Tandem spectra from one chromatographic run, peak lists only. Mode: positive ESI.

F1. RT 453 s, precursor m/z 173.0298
118.981 119
126.930 52
130.056 63
132.002 108
148.015 93
149.976 85
150.013 999
159.091 63
165.062 82
168.994 63

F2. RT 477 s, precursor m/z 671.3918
81.030 12
125.056 30
163.146 27
203.179 16
243.171 42
244.173 11
327.158 62
328.161 14
345.239 153
346.131 18
346.241 40
349.140 999
350.143 133
355.136 41
364.139 15
367.149 11
467.173 14
485.183 67
486.184 16
509.208 34
509.709 26

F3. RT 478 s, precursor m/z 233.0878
118.966 119
126.963 262
139.986 213
149.011 104
149.058 119
169.095 124
170.037 168
172.035 109
173.040 99
182.036 317
185.047 198
195.038 148
195.076 109
207.060 208
210.070 658
211.089 228
219.027 148
219.075 999
220.063 223
220.084 415
220.177 203
221.050 213
222.074 183
228.084 124
231.082 143
233.088 114

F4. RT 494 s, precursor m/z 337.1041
86.036 198
137.127 91
149.129 131
186.060 127
188.118 83
190.969 139
204.909 95
231.924 87
234.146 230
273.907 103
281.080 91
292.913 115
294.934 242
295.188 107
298.252 99
299.116 91
302.990 83
306.897 83
308.164 119
308.841 111
308.893 83
309.885 91
310.879 151
311.909 83
318.910 103
325.402 87
335.225 111
337.104 999

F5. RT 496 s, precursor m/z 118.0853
99.039 41
118.085 999

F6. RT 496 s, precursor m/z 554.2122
154.021 56
187.068 52
204.177 37
233.051 37
237.168 62
251.059 39
286.083 51
310.077 98
310.104 266
338.072 37
338.101 122
347.812 45
399.826 41
409.766 48
430.847 49
443.658 48
449.329 38
449.842 51
465.472 55
469.799 38
478.854 38
480.144 52
495.814 42
508.160 41
524.226 46
536.213 96
538.517 45
554.213 999

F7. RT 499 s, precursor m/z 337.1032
81.067 77
147.112 85
155.012 108
184.877 73
187.035 62
195.071 77
200.055 89
227.106 81
229.079 69
234.143 93
242.948 62
256.029 89
261.026 81
265.070 77
270.044 96
278.067 77
290.842 81
290.861 62
291.897 93
294.919 85
300.986 120
310.876 139
318.906 127
321.887 123
322.002 104
324.108 81
330.921 62
337.104 999

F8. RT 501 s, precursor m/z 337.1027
80.946 63
131.006 81
159.117 63
216.083 91
231.286 78
252.962 72
268.965 60
268.986 100
271.853 75
278.146 85
280.993 75
286.929 50
293.268 88
294.920 110
297.116 81
299.911 75
303.020 128
303.895 100
304.153 97
308.919 63
314.918 63
318.939 113
328.919 119
329.898 106
331.380 113
334.914 72
335.218 63
337.106 999

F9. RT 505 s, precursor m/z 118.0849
76.928 50
108.013 64
118.085 999

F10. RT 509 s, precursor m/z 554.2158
266.042 10
267.053 32
268.056 15
278.081 10
280.054 26
282.118 10
286.068 23
287.073 13
288.087 14
292.093 24
295.082 12
310.106 145
311.109 22
312.111 10
322.106 10
337.741 11
338.100 288
339.102 36
434.904 10
437.226 12
486.150 11
486.878 15
490.009 10
495.432 10
516.779 12
535.224 13
536.211 22
554.215 999

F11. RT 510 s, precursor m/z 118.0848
98.021 111
118.083 999

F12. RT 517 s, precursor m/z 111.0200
86.979 441
87.001 661
88.003 970
97.031 999
98.007 470
98.084 338
99.011 426
101.015 441
106.016 764
106.033 485
109.020 485

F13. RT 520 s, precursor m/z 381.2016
160.923 76
175.041 112
203.035 81
214.230 76
215.042 95
215.068 115
223.751 93
228.078 76
245.084 81
250.876 90
257.083 227
258.085 138
259.095 146
271.099 118
271.123 168
285.115 123
292.895 87
297.110 174
310.183 79
311.359 84
313.143 999
314.146 205
328.891 76
331.104 98
360.029 90
361.875 79
367.912 135
381.199 213

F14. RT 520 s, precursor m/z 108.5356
87.004 999
90.000 428
96.007 999
98.014 678
105.014 928
106.953 428

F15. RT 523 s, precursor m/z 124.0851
84.957 104
89.005 63
124.085 999

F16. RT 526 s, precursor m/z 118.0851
76.930 123
118.085 999

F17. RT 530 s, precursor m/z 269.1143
114.960 79
134.941 114
135.081 106
139.001 132
177.051 132
178.075 101
185.074 106
197.069 145
201.086 163
209.131 88
210.077 128
216.081 145
219.086 88
225.220 106
227.083 119
228.006 110
228.046 123
228.094 999
231.066 119
237.095 836
239.826 132
244.918 101
246.108 141
249.035 145
249.101 145
258.113 119
260.113 128
264.093 128

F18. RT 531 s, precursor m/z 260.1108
102.022 150
167.022 100
176.936 100
188.051 114
188.070 104
189.051 209
192.035 95
201.056 223
203.063 114
203.104 95
205.048 423
206.045 95
215.049 95
216.075 150
217.044 218
217.085 114
219.081 114
228.102 245
229.048 999
229.090 114
236.078 145
237.098 250
241.086 109
243.054 136
244.074 218
249.941 123
250.228 100
254.951 200

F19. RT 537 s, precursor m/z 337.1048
151.983 713
161.008 970
161.126 742
175.038 457
176.936 799
190.005 856
211.046 513
216.019 713
220.908 656
235.173 628
279.914 799
290.896 999
293.208 542
293.915 713
301.046 685
301.084 999
303.055 542
303.188 599
308.907 942
310.907 970
312.916 770
315.805 371
315.869 685
317.177 742
326.915 713
335.160 656
335.200 913

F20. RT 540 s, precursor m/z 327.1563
101.007 131
150.091 82
155.089 90
168.052 82
171.077 82
211.081 94
222.939 101
229.048 79
239.065 97
239.148 79
243.066 90
244.913 109
250.952 75
255.071 135
255.939 75
269.082 142
271.097 382
281.922 79
285.107 198
297.125 105
299.914 123
308.910 101
310.877 109
315.656 112
322.037 97
325.129 135
325.162 79
327.160 999

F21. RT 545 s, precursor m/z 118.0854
76.935 176
94.938 66
97.992 117
118.084 999

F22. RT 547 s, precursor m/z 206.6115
81.061 73
84.961 131
93.071 82
102.969 91
105.071 55
110.975 64
111.976 110
120.978 61
121.063 64
130.982 55
131.079 61
133.096 64
142.088 134
142.999 61
144.001 113
146.991 64
162.012 64
164.105 201
165.088 61
171.079 128
173.102 107
181.100 76
195.075 61
195.103 518
197.044 64
203.061 110
204.108 999
204.208 55

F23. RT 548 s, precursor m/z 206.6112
79.054 281
81.068 124
91.053 101
95.082 129
119.016 110
121.100 147
124.985 124
131.076 166
135.115 147
143.993 345
147.088 281
160.095 166
161.009 110
164.106 184
165.011 120
165.970 129
168.101 152
174.098 97
181.108 198
182.114 239
183.103 281
183.978 124
185.026 115
186.096 166
195.104 842
204.015 129
204.108 999
205.105 184

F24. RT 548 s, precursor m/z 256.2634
93.064 394
133.029 309
146.034 309
153.069 239
171.084 296
174.047 239
179.001 394
184.054 338
195.135 464
196.103 324
204.107 366
205.043 802
205.937 267
212.917 296
216.118 380
216.931 746
217.084 281
227.066 478
228.036 422
228.081 239
229.050 999
229.996 197
230.922 281
233.003 450
234.939 506
249.114 422
252.943 956
253.078 253

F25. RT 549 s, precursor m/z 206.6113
81.069 79
84.957 107
95.081 64
115.058 100
124.906 150
128.988 122
131.093 86
143.996 72
150.068 100
164.092 54
169.056 47
174.056 107
177.000 86
182.042 93
189.948 90
191.052 82
195.103 419
204.110 999
205.046 57

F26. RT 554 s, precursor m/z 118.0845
113.937 47
118.085 999

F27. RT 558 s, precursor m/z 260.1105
97.026 143
139.987 171
143.083 121
161.064 182
179.051 149
189.059 392
198.068 121
199.072 177
201.023 226
203.146 265
204.054 204
212.069 999
213.057 497
214.053 121
215.239 143
216.060 155
217.044 287
217.965 127
218.047 149
224.073 546
227.072 585
228.079 281
229.049 502
230.052 177
241.058 199
243.060 177
255.056 182
257.080 133

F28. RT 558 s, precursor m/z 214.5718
88.966 90
129.830 85
131.023 58
149.033 78
151.937 71
156.039 61
158.034 56
162.006 88
166.036 80
171.082 66
178.046 83
179.083 132
182.103 61
184.042 124
185.054 100
189.071 56
194.065 107
197.120 56
198.129 83
203.064 648
212.067 999
212.102 117
213.057 58

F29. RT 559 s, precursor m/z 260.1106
84.955 190
131.048 206
139.985 594
146.032 214
167.072 293
171.077 317
173.059 325
184.051 214
189.052 309
194.029 309
198.918 174
202.026 190
203.064 999
204.053 214
205.048 523
213.056 254
217.932 190
218.053 174
219.062 206
224.071 293
227.066 721
227.093 182
229.021 460
229.046 341
230.051 222
239.071 333
244.072 301
244.938 214

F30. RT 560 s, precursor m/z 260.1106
131.030 218
156.882 227
173.024 201
173.059 277
182.037 269
183.034 235
189.059 260
199.025 260
203.065 386
204.057 260
205.049 923
208.050 285
213.053 697
215.078 218
217.056 193
218.053 344
222.066 294
224.073 546
225.093 201
226.080 285
227.069 638
229.051 999
229.085 193
230.055 218
233.110 243
235.070 277
235.932 218
244.074 218

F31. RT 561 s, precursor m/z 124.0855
91.030 72
100.033 74
116.969 38
124.084 999

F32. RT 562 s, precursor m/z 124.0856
99.992 101
109.032 58
116.969 58
120.977 64
124.084 999

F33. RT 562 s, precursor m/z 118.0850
76.933 111
118.084 999

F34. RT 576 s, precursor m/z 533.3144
117.996 12
146.060 13
180.077 28
194.102 19
218.097 20
220.111 59
234.126 97
235.134 110
237.145 14
250.157 999
251.161 173
252.167 15
266.151 18
311.162 14
356.357 15
374.207 14
377.200 15
390.896 26
403.226 16
428.836 15
429.082 15
445.267 49
446.281 23
459.773 14
509.777 13
515.301 13
520.014 15
533.315 62

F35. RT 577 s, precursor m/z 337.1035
81.069 103
111.116 93
187.072 112
195.127 107
204.963 89
225.043 89
229.043 70
232.931 163
234.936 140
263.854 131
267.914 112
283.854 79
290.899 149
299.905 159
306.903 75
308.915 135
316.129 163
331.214 93
337.104 999

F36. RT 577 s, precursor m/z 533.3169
181.088 24
194.096 28
195.058 17
217.088 18
220.114 118
234.128 97
235.136 140
250.089 20
250.157 999
251.160 180
287.999 14
308.092 14
336.392 15
363.180 14
387.192 17
441.321 18
445.263 35
446.268 31
447.268 20
469.135 19
472.018 16
472.498 15
475.806 16
480.792 15
480.875 15
484.805 29
517.739 15
533.314 80

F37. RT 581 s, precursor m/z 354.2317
93.033 95
95.018 110
150.110 110
161.099 164
171.125 95
179.024 117
187.041 82
214.120 173
229.156 107
233.103 101
249.120 85
288.919 85
302.092 82
302.874 88
316.239 135
316.308 95
316.923 82
317.246 135
321.187 113
322.672 145
325.651 104
335.271 135
338.338 95
339.039 107
348.846 95
349.206 85
352.161 117
354.232 999

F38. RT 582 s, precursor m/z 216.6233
84.957 107
109.103 146
121.103 120
128.986 107
133.932 184
145.015 94
146.993 86
153.933 107
158.929 94
159.080 193
161.036 279
166.988 107
175.086 90
177.008 103
186.023 90
193.055 558
194.000 116
195.004 99
196.112 141
198.111 116
204.087 129
205.116 999
206.118 219
209.933 163
210.923 180
214.120 720
215.078 137
215.102 111

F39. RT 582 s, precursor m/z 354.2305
95.085 62
110.975 56
111.086 33
111.116 34
140.071 34
150.025 38
165.109 39
177.133 32
191.112 29
196.088 31
196.107 31
205.114 59
214.125 36
229.039 29
232.123 39
233.990 33
253.118 39
263.080 33
286.988 39
306.907 31
307.110 49
317.245 86
321.228 46
326.204 31
332.305 31
350.281 39
352.274 38
354.230 999

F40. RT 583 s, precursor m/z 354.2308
77.007 105
119.083 169
151.097 89
182.120 129
187.110 105
191.115 72
205.118 93
210.919 109
241.199 101
253.138 113
269.925 137
270.887 97
271.157 113
279.122 169
313.287 109
318.880 189
319.193 113
322.878 93
325.155 214
328.186 77
330.012 89
331.297 302
333.203 141
336.233 81
344.661 77
352.278 169
352.355 81
354.231 999

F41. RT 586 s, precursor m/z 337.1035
90.976 119
157.005 110
191.149 55
194.905 73
238.906 128
254.913 211
265.175 96
272.881 128
276.922 60
302.859 115
328.920 128
330.878 119
332.247 60
332.921 115
334.863 92
335.160 119
335.194 55
335.237 55
337.105 999

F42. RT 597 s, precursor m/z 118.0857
115.957 61
118.085 999

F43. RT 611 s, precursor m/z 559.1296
167.100 38
216.923 47
224.059 40
245.047 40
251.908 47
265.100 42
270.926 38
285.010 47
288.929 37
323.392 43
342.332 35
357.848 55
387.876 43
433.033 43
452.846 45
466.854 45
474.801 42
491.995 43
492.267 55
493.821 37
501.319 52
508.046 37
515.181 37
528.872 43
529.421 58
531.459 75
532.747 37
559.133 999

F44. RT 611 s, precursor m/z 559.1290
133.977 26
143.993 30
260.091 24
281.890 27
300.034 24
306.882 26
319.127 23
329.085 23
359.048 35
363.043 23
371.090 24
372.117 26
373.092 23
382.731 31
397.091 38
423.100 24
442.930 39
455.810 25
466.820 47
472.136 29
474.828 25
484.940 24
495.988 25
514.841 32
516.807 42
538.488 29
556.802 29
559.130 999

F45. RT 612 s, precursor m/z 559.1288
99.994 116
128.949 70
225.050 86
230.012 64
237.109 61
243.053 98
296.080 86
389.849 67
396.145 67
425.769 70
440.966 55
441.074 61
442.342 92
446.329 80
449.353 52
462.739 52
462.777 67
475.266 58
475.835 74
485.952 83
491.123 58
497.146 64
509.331 107
509.776 67
516.813 55
520.806 61
525.644 74
559.130 999

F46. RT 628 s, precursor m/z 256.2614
109.925 143
126.127 115
139.984 115
157.089 147
161.023 129
177.038 83
187.033 120
199.097 124
204.995 134
205.048 170
207.809 115
211.070 87
213.056 101
213.241 110
214.116 97
215.886 193
217.044 115
227.068 235
229.054 285
233.145 147
233.869 101
233.914 101
235.960 129
238.205 110
250.872 184
252.917 115
252.952 87
256.265 999

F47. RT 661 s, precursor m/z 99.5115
88.003 294
92.946 86
97.009 147
99.512 999

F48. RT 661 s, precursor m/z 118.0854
96.977 57
118.084 999

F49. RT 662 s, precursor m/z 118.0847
76.936 57
116.026 101
118.084 999

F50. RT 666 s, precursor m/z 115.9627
74.937 425
115.964 999

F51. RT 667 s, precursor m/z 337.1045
202.893 82
226.058 61
252.877 74
262.027 135
263.060 61
264.884 102
265.114 90
271.803 82
276.273 45
298.302 94
304.183 111
310.897 82
312.940 74
313.859 82
315.300 65
330.820 98
330.879 65
331.871 131
335.179 65
335.229 98
337.101 999

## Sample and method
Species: Citrus sinensis
Acquired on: maXis 4G
Preparation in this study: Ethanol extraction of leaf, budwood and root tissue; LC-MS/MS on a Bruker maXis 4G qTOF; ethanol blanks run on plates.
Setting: orchard grove
Genotype: rootstock Swingle
Disease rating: 3
Material: Budwood
Extract: ethanol
Strain: Valencia scion
Dataset: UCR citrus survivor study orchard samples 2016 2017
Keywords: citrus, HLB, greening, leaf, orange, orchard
